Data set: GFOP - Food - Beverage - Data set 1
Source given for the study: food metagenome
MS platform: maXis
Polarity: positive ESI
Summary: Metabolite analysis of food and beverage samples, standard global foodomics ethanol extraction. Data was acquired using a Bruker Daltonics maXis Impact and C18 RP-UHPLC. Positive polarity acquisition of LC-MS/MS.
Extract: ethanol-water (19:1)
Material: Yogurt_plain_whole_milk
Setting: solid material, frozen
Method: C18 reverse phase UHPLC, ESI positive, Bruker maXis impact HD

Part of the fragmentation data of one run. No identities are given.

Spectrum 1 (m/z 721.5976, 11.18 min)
120.9683 / 0.02
148.9978 / 0.02
551.3292 / 0.02
577.5187 / 0.02
599.5067 / 0.04
600.5074 / 0.02
603.5283 / 0.02
623.5001 / 0.04
719.4662 / 0.02
721.5976 / 1.00

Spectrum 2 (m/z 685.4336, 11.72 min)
685.4366 / 1.00

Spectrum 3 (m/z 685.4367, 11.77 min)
685.4370 / 1.00

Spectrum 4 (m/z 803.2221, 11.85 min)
496.3341 / 0.07
554.3705 / 0.05
799.6486 / 0.05
800.6525 / 0.08
800.7291 / 0.05
803.2188 / 1.00

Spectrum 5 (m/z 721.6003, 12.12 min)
437.3235 / 0.09
438.3296 / 0.05
623.5005 / 0.03
661.5234 / 0.03
685.4408 / 0.11
719.5530 / 0.03
721.5966 / 1.00

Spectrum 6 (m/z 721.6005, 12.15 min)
131.0710 / 0.03
365.0974 / 0.03
437.3246 / 0.16
685.4336 / 0.12
721.5979 / 1.00

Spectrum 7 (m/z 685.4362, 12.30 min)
137.0542 / 0.04
685.4372 / 1.00
